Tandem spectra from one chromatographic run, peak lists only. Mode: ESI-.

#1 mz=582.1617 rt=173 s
Mass: 92.930 134.043 281.255 283.250 315.069 327.233 334.088 396.134 421.112 422.122 437.256 446.115 447.098 492.174 506.301 508.181 508.327 524.274 532.326 555.258 555.304 555.990 582.157
Rel. Int.: 50 25 50 50 25 50 25 50 25 25 25 25 25 25 25 100 25 25 25 75 25 25 50

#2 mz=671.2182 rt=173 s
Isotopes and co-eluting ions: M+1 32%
Mass: 134.053 334.096 401.102 406.102 406.119 508.156 508.181 535.147 536.152 537.161 555.275 582.178 636.371 671.215
Rel. Int.: 8 3 5 3 3 3 3 3 56 3 3 3 3 100

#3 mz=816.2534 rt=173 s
Mass: 112.892 406.102 536.158 671.211 681.194 682.195 737.315 816.244
Rel. Int.: 5 5 9 14 14 5 5 100

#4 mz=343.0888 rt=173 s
Mass: 41.999 54.037 75.007 91.055 94.930 97.039 98.026 98.039 115.042 115.059 134.058 137.078 189.077 189.106 226.052 229.145 229.156 233.095 307.130
Rel. Int.: 19 19 19 75 19 19 75 38 19 38 19 56 19 38 19 100 38 38 38

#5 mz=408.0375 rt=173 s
Mass: 59.013 74.025 116.923 134.048 266.208 307.059 341.227 385.115
Rel. Int.: 33 33 33 100 67 33 33 33

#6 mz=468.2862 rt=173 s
Mass: 134.045 255.225 290.183 297.260 333.103 341.240 408.257 418.280 418.314 432.156 432.313
Rel. Int.: 100 20 20 40 60 20 20 40 100 20 60

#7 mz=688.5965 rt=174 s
Mass: 78.959 168.042 281.245 506.330 686.364
Rel. Int.: 70 100 25 42 34

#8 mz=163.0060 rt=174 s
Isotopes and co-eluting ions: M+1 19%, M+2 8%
Mass: 60.974 76.971 83.027 94.988 108.049
Rel. Int.: 100 100 100 100 100

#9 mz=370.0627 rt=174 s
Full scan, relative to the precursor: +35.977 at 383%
Mass: 43.004 59.011 97.039 134.053 147.046 192.053
Rel. Int.: 25 25 25 100 25 25

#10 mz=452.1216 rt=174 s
Mass: 45.000 71.014 75.009 85.009 85.031 97.028 113.025 134.050 135.052 141.020 154.056 157.028 196.032 199.037 229.054 255.232 257.040 271.063 292.086 317.070 318.071 334.086 334.096 350.086 364.113 406.122 418.312 424.111
Rel. Int.: 13 3 13 3 13 3 13 100 6 3 3 6 3 13 16 6 6 16 10 69 6 10 13 6 6 10 6 6

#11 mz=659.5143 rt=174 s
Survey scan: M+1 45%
Mass: 75.008 78.956 113.021 134.051 168.042 199.037 271.058 317.067 317.082 334.101 350.083 452.116 452.148 657.421 659.519
Rel. Int.: 6 3 3 16 3 3 3 22 6 6 3 6 3 3 100

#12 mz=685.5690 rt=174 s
Mass: 78.958 168.045 659.469 659.523 660.519 683.359 683.378
Rel. Int.: 17 100 11 85 12 12 12

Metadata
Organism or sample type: Homo sapiens
MS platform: ABI Sciex 6600 TripleTOF
Sample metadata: genotype: circLARP2 knockout; material: Cultured cells; strain: PLC/PRF/5 (PLC) hepatocellular carcinoma cell line; chromatography: HILIC; ACQUITY UPLC BEH Amide (100 x 2.1mm,1.7um)
Data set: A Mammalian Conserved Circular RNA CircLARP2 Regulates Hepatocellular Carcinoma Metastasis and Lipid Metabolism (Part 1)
